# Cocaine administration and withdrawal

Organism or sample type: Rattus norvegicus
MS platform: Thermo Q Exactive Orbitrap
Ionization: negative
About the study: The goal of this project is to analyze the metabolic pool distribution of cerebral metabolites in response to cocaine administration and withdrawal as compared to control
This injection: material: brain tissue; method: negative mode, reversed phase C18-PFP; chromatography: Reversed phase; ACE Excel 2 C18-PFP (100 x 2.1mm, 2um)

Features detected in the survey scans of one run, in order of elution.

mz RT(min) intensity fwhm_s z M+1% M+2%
467.1 1.81 1.1e4 3 - - -
761.1 1.81 1.0e4 4 1 33 -
352.1 1.81 7.4e3 2 - - -
827.7 1.81 6.8e3 3 - - -
684.3 1.81 1.5e4 2 1 50 -
551.0 1.81 1.0e4 2 - - -
738.4 1.81 9.8e3 2 - - -
977.0 1.81 9.7e3 2 - - -
661.1 1.81 9.0e3 4 - - -
594.3 1.81 7.5e3 2 - - -
686.2 1.81 6.4e3 2 1 61 -
607.3 1.82 3.2e4 2 1 36 -
202.2 1.82 2.6e4 2 1 16 -
609.3 1.82 2.0e4 2 1 29 -
130.1 1.82 1.5e4 2 - - -
900.1 1.82 1.5e4 2 - - -
901.0 1.82 1.4e4 2 1 67 22
190.1 1.82 1.2e4 2 - - -
395.1 1.83 4.1e4 2 1 15 11
390.2 1.83 2.4e4 2 - - -
854.2 1.83 9.7e3 5 - - -
522.3 1.83 8.1e3 3 - - -
647.1 1.83 6.9e3 3 1 50 -
712.1 1.83 6.4e3 3 - - -
606.6 1.83 6.2e3 3 - - -
419.1 1.84 1.5e4 2 1 24 -
653.9 1.84 8.3e3 1 - - -
444.2 1.85 1.1e4 2 - - -
153.1 1.85 1.0e4 3 - - -
187.1 1.85 9.9e3 2 - - -
240.1 1.86 1.7e4 2 - - -
443.2 1.86 1.5e4 2 - - -
759.1 1.86 1.5e4 2 1 40 -
593.1 1.86 1.5e4 2 1 30 -
341.1 1.86 1.1e4 2 1 36 -
615.2 1.86 5.6e3 5 - - -
436.2 1.86 2.7e4 2 1 21 -
270.1 1.86 9.0e3 2 - - -
386.2 1.86 7.5e3 2 - - -
304.2 1.87 7.1e3 3 - - -
536.1 1.87 6.7e3 2 - - -
352.0 1.88 1.9e4 2 1 28 -
286.1 1.88 8.0e3 2 - - -
303.1 1.88 7.2e3 3 - - -
272.2 1.89 2.1e4 6 1 17 -
541.9 1.89 7.7e3 3 - - -
530.3 1.89 5.9e3 4 - - -
356.0 1.90 1.8e4 2 - - -
499.2 1.90 9.2e3 2 1 32 -
475.2 1.90 5.7e3 3 - - -
241.1 1.90 5.7e3 3 - - -
526.3 1.91 1.7e4 3 1 32 -
331.2 1.91 1.4e4 2 - - -
332.1 1.91 9.9e3 3 - - -
552.2 1.91 8.4e3 3 - - -
551.3 1.92 1.7e4 4 1 39 -
315.2 1.92 1.1e4 3 1 34 -
415.3 1.92 8.0e3 3 - - -
239.2 1.92 5.9e3 3 - - -
242.1 1.92 5.8e3 3 - - -
715.3 1.93 3.2e4 1 1 35 -
215.1 1.93 3.0e4 2 - - -
521.2 1.93 2.3e4 2 1 28 -
231.2 1.93 1.5e4 2 - - -
385.2 1.93 1.0e4 2 - - -
523.3 1.93 8.9e3 3 - - -
359.2 1.93 8.4e3 4 - - -
596.4 1.93 8.3e3 3 1 52 -
413.2 1.93 8.1e3 3 - - -
223.1 1.93 7.4e3 3 - - -
457.1 1.93 7.1e3 2 1 47 -
256.2 1.93 6.2e3 3 - - -
561.2 1.93 6.2e3 4 - - -
345.1 1.93 2.9e4 2 1 32 11
245.1 1.93 2.8e4 2 1 18 14
540.5 1.93 1.7e4 3 1 43 -
311.1 1.93 1.6e4 2 1 34 -
187.1 1.93 1.6e4 2 - - -
240.2 1.93 1.5e4 2 - - -
364.2 1.93 1.2e4 2 - - -
940.8 1.93 1.2e4 4 - - -
367.2 1.93 1.1e4 2 - - -
344.3 1.93 1.1e4 2 - - -
234.1 1.93 8.8e3 2 - - -
476.3 1.93 8.5e3 2 - - -
919.1 1.93 8.1e3 2 - - -
560.2 1.93 8.0e3 3 - - -
192.1 1.93 7.9e3 3 - - -
170.2 1.93 7.5e3 2 - - -
743.9 1.93 7.2e3 2 - - -
605.2 1.93 7.1e3 4 - - -
503.3 1.93 6.2e3 5 - - -
299.2 1.93 6.1e3 6 - - -
714.2 1.93 6.1e3 3 - - -
746.2 1.93 6.0e3 4 - - -
386.3 1.93 5.7e3 5 - - -
909.3 1.93 5.7e3 4 - - -
314.2 1.94 1.3e4 2 - - -
647.1 1.94 9.2e3 3 - - -
210.0 1.94 7.7e3 3 - - -
228.1 1.94 7.3e3 2 - - -
572.2 1.94 6.6e3 3 - - -
298.2 1.94 6.3e3 2 - - -
563.3 1.95 1.6e4 2 - - -
326.2 1.95 1.1e4 2 - - -
375.2 1.95 8.2e3 2 - - -
524.3 1.95 7.9e3 2 - - -
732.2 1.95 7.2e3 2 - - -
337.1 1.95 6.2e3 2 - - -
738.1 1.95 6.1e3 2 1 54 -
532.5 1.95 6.0e3 5 - - -
259.1 1.95 5.9e3 4 - - -
322.2 1.96 2.8e4 2 1 24 -
293.1 1.96 2.7e4 2 1 24 -
516.1 1.96 2.1e4 3 1 44 -
438.2 1.96 1.2e4 2 - - -
556.2 1.96 1.0e4 2 - - -
301.2 1.96 7.5e3 3 - - -
557.3 1.96 6.1e3 3 - - -
720.3 1.96 5.6e3 3 - - -
683.1 1.96 3.6e4 2 1 30 13
205.1 1.96 2.0e4 2 1 18 -
351.2 1.96 1.5e4 2 - - -
518.2 1.96 1.4e4 2 - - -
194.1 1.96 1.3e4 2 - - -
147.1 1.96 1.3e4 2 - - -
675.3 1.96 1.0e4 2 1 61 -
536.1 1.96 9.1e3 3 - - -
308.2 1.96 9.0e3 5 - - -
389.1 1.96 8.0e3 3 - - -
862.1 1.96 8.0e3 4 - - -
284.1 1.96 6.6e3 3 - - -
418.2 1.96 6.5e3 3 - - -
537.2 1.96 6.0e3 2 - - -
644.0 1.97 1.6e4 2 - - -
219.1 1.97 1.0e4 2 - - -
863.1 1.97 8.6e3 2 - - -
402.2 1.97 8.6e3 2 - - -
388.2 1.97 8.5e3 3 - - -
606.3 1.97 7.9e3 3 1 56 -
387.2 1.97 7.4e3 5 - - -
576.1 1.97 6.0e3 5 1 48 -
803.9 1.97 6.0e3 6 - - -
358.1 1.98 1.9e4 2 - - -
861.8 1.98 8.2e3 4 - - -
459.2 1.98 6.4e3 3 - - -
287.2 1.98 5.7e3 3 - - -
489.1 1.99 3.1e4 2 1 31 -
178.1 1.99 1.7e4 2 - - -
431.2 1.99 8.9e3 3 - - -
285.1 1.99 6.7e3 5 - - -
409.2 1.99 6.3e3 2 - - -
653.1 1.99 6.0e3 4 - - -
134.0 1.99 1.9e4 2 - - -
430.2 1.99 1.0e4 2 - - -
361.1 1.99 9.8e3 2 - - -
533.1 1.99 9.5e3 2 1 35 -
267.2 1.99 7.6e3 4 - - -
842.4 1.99 5.9e3 4 - - -
278.2 1.99 5.7e3 2 - - -
300.2 2.00 9.3e3 3 - - -
283.2 2.00 6.3e3 3 - - -
410.2 2.01 8.6e3 2 - - -
194.1 2.02 3.0e4 1 1 12 -
680.3 2.02 2.8e4 3 - - -
477.1 2.02 8.7e3 2 - - -
725.2 2.02 6.8e3 6 - - -
592.2 2.03 1.9e4 2 1 39 -
256.2 2.03 6.8e3 3 - - -
251.1 2.03 1.4e4 2 - - -
590.3 2.03 1.0e4 3 - - -
681.3 2.04 1.4e4 4 - - -
591.5 2.04 6.6e3 3 - - -
331.1 2.04 6.5e3 2 - - -
178.1 2.05 1.4e4 2 - - -
311.1 2.05 8.9e3 2 - - -
215.1 2.05 6.2e3 2 - - -
810.3 2.06 2.5e4 2 1 37 24
477.2 2.06 7.1e3 2 - - -
438.0 2.06 6.2e3 4 - - -
827.9 2.06 5.7e3 2 - - -
411.2 2.07 2.1e4 2 1 25 11
179.1 2.07 9.2e3 2 - - -
430.2 2.07 9.0e3 2 - - -
728.6 2.07 8.4e3 5 - - -
353.0 2.07 7.2e3 2 1 21 -
754.1 2.07 3.1e4 2 1 15 -
778.1 2.07 2.5e4 2 1 40 -
493.9 2.07 2.5e4 2 1 24 -
540.2 2.07 1.2e4 3 1 47 -
93.0 2.07 9.7e3 22 - - -
616.2 2.07 7.0e3 3 - - -
493.3 2.07 6.3e3 3 - - -
776.5 2.08 2.1e4 2 - - -
755.1 2.08 1.1e4 2 - - -
182.0 2.09 2.1e4 2 - - -
573.4 2.09 6.1e3 2 1 34 -
549.2 2.09 3.0e4 2 1 37 -
680.3 2.09 2.9e4 2 1 42 14
315.1 2.09 1.8e4 2 - - -
